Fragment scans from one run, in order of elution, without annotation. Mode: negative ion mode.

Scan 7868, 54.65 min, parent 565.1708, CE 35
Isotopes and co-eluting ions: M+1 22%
256.174 59
269.050 95
270.044 85
271.173 237
309.274 47
312.166 29
314.167 103
315.187 345
324.193 55
342.032 62
353.439 20
355.193 44
357.291 31
368.108 63
369.282 608
371.161 33
385.175 269
386.105 197
431.213 21
433.201 42
461.380 32
473.264 41
491.338 444
503.228 58
505.334 109
517.369 42
521.193 91
535.253 999
547.316 122

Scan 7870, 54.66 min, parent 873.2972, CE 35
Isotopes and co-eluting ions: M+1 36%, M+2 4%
254.125 42
272.225 154
288.215 33
293.167 265
294.209 35
306.169 327
307.174 33
308.248 57
327.228 75
355.340 22
548.232 33
564.350 46
565.389 30
566.279 310
567.385 67
600.211 999
601.325 163
615.253 27
726.131 22
727.043 46
744.270 637
745.309 217
829.459 33
843.314 37
855.271 410
856.298 245

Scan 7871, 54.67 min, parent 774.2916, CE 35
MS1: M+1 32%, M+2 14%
241.131 25
308.194 30
566.431 82
576.279 21
654.396 43
680.466 37
694.305 30
706.147 33
710.315 34
712.355 22
724.222 67
729.315 44
730.334 86
738.090 30
742.216 999
756.433 99

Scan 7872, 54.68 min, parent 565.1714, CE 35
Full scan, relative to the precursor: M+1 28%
256.154 49
269.059 63
270.270 74
271.168 228
309.203 39
312.122 43
314.177 88
315.172 267
324.087 45
341.977 71
353.210 21
355.054 38
369.194 589
385.219 233
386.188 173
461.314 58
473.233 40
491.307 337
503.266 47
505.278 100
517.313 29
521.315 117
529.243 21
535.327 999
547.351 95

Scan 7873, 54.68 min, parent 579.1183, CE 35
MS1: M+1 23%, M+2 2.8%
375.151 999
376.200 215
461.353 32

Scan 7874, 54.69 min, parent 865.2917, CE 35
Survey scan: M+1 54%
296.316 22
311.164 720
312.250 104
315.128 21
342.268 22
343.162 61
344.180 36
357.206 422
358.199 45
371.264 27
411.263 248
412.238 97
503.290 69
505.353 620
506.357 347
507.309 217
508.348 133
517.273 268
518.382 70
521.244 46
535.292 370
536.159 175
539.330 75
553.190 999
554.296 411
592.567 31
593.471 25
613.837 43
683.331 21
703.317 36
780.815 27
821.629 32
847.392 59

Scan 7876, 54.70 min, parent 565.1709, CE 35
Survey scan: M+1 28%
256.105 60
268.987 89
270.169 70
271.131 241
312.375 37
314.142 105
315.199 320
324.269 77
342.127 57
355.235 38
368.095 86
369.245 662
385.191 294
386.171 268
432.346 20
461.235 55
473.352 27
491.236 358
503.209 77
505.312 73
517.258 47
521.333 109
535.257 999
547.346 125

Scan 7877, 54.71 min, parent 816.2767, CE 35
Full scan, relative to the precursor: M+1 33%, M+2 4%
377.229 69
419.208 24
444.364 31
452.344 26
470.210 35
488.295 120
504.259 30
506.254 421
507.428 22
524.382 23
540.184 165
542.217 206
546.392 21
587.418 33
605.315 38
687.152 36
744.382 71
762.274 33
779.723 40
780.523 86
797.500 128
798.332 999

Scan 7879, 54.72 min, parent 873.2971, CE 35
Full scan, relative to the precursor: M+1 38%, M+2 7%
254.145 53
272.156 291
273.075 160
291.329 47
293.134 186
294.227 241
306.147 493
307.226 168
308.146 148
309.305 53
328.233 42
472.296 35
517.229 84
548.034 35
549.364 69
564.293 35
566.388 258
567.260 330
568.394 159
583.292 71
600.188 389
601.283 999
602.312 687
705.007 45
713.373 81
727.606 39
744.391 253
745.273 821
746.383 728
786.794 39
830.914 138
838.209 35
844.379 35
845.288 65
856.274 710
857.382 543

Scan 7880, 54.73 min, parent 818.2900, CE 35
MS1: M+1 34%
290.027 21
377.179 57
470.385 29
488.265 174
506.192 296
507.275 111
508.427 22
524.191 130
540.378 36
542.191 999
543.180 73
636.356 33
745.230 45
746.533 20
764.346 25
781.207 41
782.501 37
799.286 439
800.306 338

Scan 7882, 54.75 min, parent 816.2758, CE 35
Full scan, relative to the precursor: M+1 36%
323.231 20
377.221 42
470.213 21
488.212 168
504.355 25
506.221 400
524.219 29
540.224 121
541.676 63
542.413 164
578.245 25
605.250 37
744.303 89
779.666 23
780.433 65
797.509 146
798.328 999

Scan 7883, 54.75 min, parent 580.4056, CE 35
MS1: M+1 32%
306.238 45
362.136 21
375.132 999
376.088 891
377.148 225
386.290 36
462.281 39
482.387 33
500.407 94
534.479 255
536.330 308
562.177 96

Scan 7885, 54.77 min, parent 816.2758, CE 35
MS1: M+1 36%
377.219 63
413.039 22
444.420 22
452.153 24
470.297 32
488.220 135
489.177 41
506.198 296
507.260 104
508.138 23
524.199 120
540.222 33
542.147 999
543.086 67
636.455 25
688.112 20
689.449 33
745.300 48
746.320 31
781.219 35
782.456 56
799.340 510
800.339 305

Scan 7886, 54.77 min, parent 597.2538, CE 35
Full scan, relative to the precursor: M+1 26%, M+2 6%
271.122 62
299.236 20
309.331 32
334.958 28
349.378 25
352.823 27
367.255 52
383.255 31
399.130 25
401.249 47
421.324 85
437.369 26
439.515 34
475.340 42
479.309 45
489.310 23
499.544 21
501.303 50
505.388 29
515.532 29
517.308 52
519.357 127
521.288 35
527.157 62
535.198 70
541.274 879
549.470 22
551.062 55
553.216 105
560.127 85
560.928 22
579.328 999

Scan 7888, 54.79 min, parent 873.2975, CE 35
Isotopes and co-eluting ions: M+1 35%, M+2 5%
254.156 72
272.182 214
293.254 240
306.115 424
308.329 26
327.194 107
564.269 79
566.255 294
582.158 88
598.292 34
600.128 999
726.290 50
744.318 881
828.192 45
829.044 50
829.703 25
837.239 39
854.478 107
855.413 535

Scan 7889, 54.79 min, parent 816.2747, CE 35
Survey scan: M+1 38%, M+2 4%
377.136 28
444.277 22
470.354 21
488.273 140
506.224 434
540.253 121
542.216 183
587.297 21
669.220 21
744.349 89
762.389 25
771.143 22
780.420 58
797.336 101
798.289 999

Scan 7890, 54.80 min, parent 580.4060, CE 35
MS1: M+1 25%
203.148 34
204.081 34
271.993 43
306.122 140
328.165 27
358.273 21
359.356 20
362.371 22
366.215 25
375.113 999
376.207 892
377.263 246
386.329 46
440.365 21
448.358 21
462.312 67
499.768 21
500.379 46
506.323 53
523.182 23
534.516 676
536.229 484
562.294 108

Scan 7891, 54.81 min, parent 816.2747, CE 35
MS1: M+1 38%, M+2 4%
307.932 21
377.288 56
413.274 33
444.244 23
488.200 131
489.179 52
506.242 300
507.196 102
508.254 25
524.128 88
540.364 46
541.509 102
542.232 999
543.326 45
636.224 23
671.122 23
745.238 46
746.217 30
764.294 32
781.277 61
782.384 43
799.282 562
800.431 415

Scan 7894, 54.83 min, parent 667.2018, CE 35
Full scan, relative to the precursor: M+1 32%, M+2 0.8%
219.152 90
292.140 77
293.117 22
295.170 39
296.077 65
297.174 23
306.059 34
307.167 108
308.051 66
310.084 79
311.156 818
322.092 132
323.231 273
325.142 369
327.191 98
337.245 830
341.271 72
355.122 394
415.449 33
485.291 40
517.305 227
621.200 23
623.249 55
624.291 26
635.601 38
637.347 999
639.392 67
649.232 559

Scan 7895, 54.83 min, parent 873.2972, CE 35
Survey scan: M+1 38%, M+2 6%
254.113 49
272.187 207
288.067 20
293.154 341
306.123 318
308.197 28
327.261 69
470.846 24
564.124 26
566.234 311
582.269 40
596.220 49
597.231 31
599.185 85
600.213 999
726.403 38
743.384 120
744.300 748
828.733 32
829.403 54
854.411 97
855.367 604

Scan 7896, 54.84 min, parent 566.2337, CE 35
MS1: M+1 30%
271.207 32
315.067 36
316.149 40
369.150 71
370.242 94
385.123 20
386.236 64
387.125 39
486.382 49
492.299 94
504.350 31
522.295 999
535.330 24
536.371 219
548.295 35

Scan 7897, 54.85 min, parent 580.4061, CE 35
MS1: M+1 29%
242.982 36
271.164 38
272.247 64
303.373 23
306.164 75
340.967 23
371.982 31
374.384 39
375.176 368
376.104 600
377.114 102
386.319 96
413.393 29
416.470 20
438.093 26
448.371 21
461.115 22
462.126 55
466.235 32
470.195 25
484.400 57
500.417 58
508.465 21
521.390 20
534.427 672
536.314 999
537.375 45
544.388 41
550.263 34
562.443 95

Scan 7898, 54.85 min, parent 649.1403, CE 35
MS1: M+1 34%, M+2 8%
313.169 74
359.188 25
399.167 65
401.302 21
417.433 59
473.481 102
519.366 42
520.365 26
591.732 30
602.861 29
605.306 999
630.484 27
631.276 65

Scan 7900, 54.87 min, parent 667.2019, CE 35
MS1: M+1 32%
219.057 119
279.153 30
291.147 26
292.161 83
295.178 54
296.096 66
297.169 50
306.006 20
307.139 144
308.206 54
311.141 834
322.063 148
323.120 282
325.249 310
327.223 41
337.152 806
341.132 109
355.152 372
517.248 198
620.219 57
621.320 41
623.250 44
637.280 999
639.413 88
648.782 33
649.382 476
652.250 34

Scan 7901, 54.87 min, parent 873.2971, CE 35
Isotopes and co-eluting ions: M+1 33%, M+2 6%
254.083 78
272.209 253
288.030 33
291.218 35
293.279 370
306.146 345
308.179 53
327.132 78
395.345 34
435.160 26
437.256 56
471.240 39
520.328 40
564.357 48
565.782 96
566.403 248
582.161 50
596.174 96
597.225 26
598.237 52
599.504 144
600.320 999
726.266 52
743.569 140
744.400 871
829.388 79
843.348 35
855.187 731

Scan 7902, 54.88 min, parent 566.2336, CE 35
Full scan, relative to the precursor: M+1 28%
370.248 23
397.201 26
468.311 20
486.347 64
504.253 42
522.359 999
536.237 48

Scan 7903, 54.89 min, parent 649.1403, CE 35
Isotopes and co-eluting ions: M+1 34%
270.942 25
313.078 57
399.222 23
417.355 38
421.050 23
527.287 33
549.199 48
570.967 35
587.388 30
589.594 34
603.123 70
604.540 123
605.372 999
613.944 34
627.857 32
630.227 54
631.463 61
639.947 67

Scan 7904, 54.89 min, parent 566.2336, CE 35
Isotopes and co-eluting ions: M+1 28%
369.319 33
386.146 20
469.293 30
487.406 33
493.436 21
522.273 129
523.260 999
537.308 109

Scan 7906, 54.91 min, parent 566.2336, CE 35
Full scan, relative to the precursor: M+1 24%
468.319 21
486.278 40
504.332 27
522.280 999

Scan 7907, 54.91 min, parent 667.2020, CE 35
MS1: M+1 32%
204.085 29
205.153 31
219.131 103
279.297 34
292.075 52
295.044 64
296.106 67
297.092 57
306.120 42
307.244 105
308.175 66
310.209 47
311.126 743
322.221 101
323.250 248
325.254 229
327.197 52
337.174 759
341.225 89
355.268 292
456.982 21
485.253 23
499.326 31
517.249 185
620.261 55
621.218 57
623.324 52
624.327 26
637.343 999
639.347 37
649.250 463

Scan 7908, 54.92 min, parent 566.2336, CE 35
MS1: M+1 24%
369.200 29
385.412 23
469.354 25
487.394 75
505.163 35
522.470 257
523.380 999
537.419 68
549.218 25

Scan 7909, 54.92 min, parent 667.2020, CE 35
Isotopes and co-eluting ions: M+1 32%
204.175 50
219.028 120
220.078 71
292.284 69
295.136 34
296.102 41
297.086 82
307.133 103
308.182 133
309.239 47
311.114 696
312.160 316
322.324 185
323.165 290
324.204 103
325.232 302
326.217 163
327.186 53
328.210 63
337.218 619
338.201 574
341.177 125
342.165 45
355.178 351
356.215 204
486.298 45
517.366 161
518.308 143
622.318 88
624.304 40
637.252 490
638.247 999
639.255 66
640.339 72
649.248 196
650.319 539

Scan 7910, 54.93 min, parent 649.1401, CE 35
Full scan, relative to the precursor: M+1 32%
337.288 23
399.093 57
417.301 49
473.450 79
486.277 32
503.249 20
581.527 42
587.324 32
603.384 76
605.299 999
627.376 21
630.475 26
631.490 59
632.380 22

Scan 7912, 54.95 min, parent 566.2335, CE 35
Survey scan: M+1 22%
487.411 48
505.210 47
522.230 153
523.292 999
537.415 30

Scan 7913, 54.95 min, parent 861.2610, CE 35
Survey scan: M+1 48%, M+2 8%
254.009 27
272.025 23
283.262 53
308.128 69
309.238 55
313.285 28
315.126 35
325.112 32
327.133 86
339.258 77
343.725 27
359.153 231
373.085 31
401.343 78
443.288 448
471.256 37
488.281 21
503.305 999
517.357 63
550.443 39
551.249 83
731.186 36
816.140 31
817.236 35
829.211 123
831.363 33
842.422 60
843.392 52
846.376 24

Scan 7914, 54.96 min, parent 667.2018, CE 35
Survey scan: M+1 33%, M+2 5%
204.970 45
219.127 126
292.228 67
293.047 35
295.199 42
296.122 50
297.057 48
306.296 68
307.229 162
308.182 131
309.258 70
311.093 999
312.153 308
322.132 179
323.194 427
324.202 139
325.244 229
326.256 107
327.228 37
337.170 785
338.109 376
341.211 118
342.213 66
355.240 368
356.227 179
517.221 189
518.357 126
622.201 158
623.503 40
624.340 42
637.275 469
638.298 872
639.379 71
640.397 59
649.319 233
650.338 366

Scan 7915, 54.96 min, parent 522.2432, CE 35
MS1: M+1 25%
296.218 23
316.324 38
317.258 22
361.330 169
397.260 845
411.405 35
424.488 33
442.431 47
468.325 275
474.359 24
478.467 21
486.305 999
504.143 60

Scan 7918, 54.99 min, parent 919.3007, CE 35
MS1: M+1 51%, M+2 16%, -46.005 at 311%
369.247 192
381.234 127
539.928 922
545.264 129
551.390 291
564.332 158
597.421 162
610.268 295
621.222 226
645.650 671
651.430 197
690.432 317
691.495 136
721.549 250
722.315 290
723.467 431
727.231 279
742.173 144
775.333 137
776.330 416
777.519 277
779.901 180
787.791 213
796.246 371
812.136 356
832.387 134
833.091 192
869.563 189
870.650 152
873.205 327
875.333 343
883.134 138
883.857 191
889.303 356
900.564 999
901.406 550

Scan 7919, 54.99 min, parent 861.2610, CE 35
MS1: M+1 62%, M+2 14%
254.156 26
283.101 41
290.224 23
295.156 25
308.234 88
309.109 61
315.227 33
325.309 27
327.186 86
339.146 71
341.234 31
359.255 220
373.251 47
400.159 20
401.093 84
431.297 23
443.148 392
471.186 28
488.128 34
503.273 999
517.136 38
550.269 41
551.257 80
731.253 33
745.369 39
816.264 26
817.286 22
829.256 103
831.317 33
842.173 47
843.266 76

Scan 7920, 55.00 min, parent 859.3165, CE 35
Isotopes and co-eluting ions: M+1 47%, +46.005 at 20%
254.151 159
272.074 237
273.195 44
277.273 31
290.153 54
308.163 779
316.266 27
378.881 52
381.824 22
421.282 62
423.161 28
498.102 28
506.214 73
532.366 79
550.188 999
551.277 47
568.326 30
586.309 121
607.480 28
663.149 22
667.192 29
683.557 28
696.234 22
704.949 28
709.220 22
719.567 29
727.693 31
729.523 75
730.287 330
761.882 26
797.542 41
815.384 219
822.812 46
840.714 56
841.426 281
842.414 39

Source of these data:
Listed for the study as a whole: Petroselinum crispum, blank sample
Mass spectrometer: LTQ-FT (Thermo Fisher Scientific)
Sample: tissue: root; cultivar: Paramount; treatment: cultivation shelf grown, 34S labeled
Title: LC-MS analysis of parsley
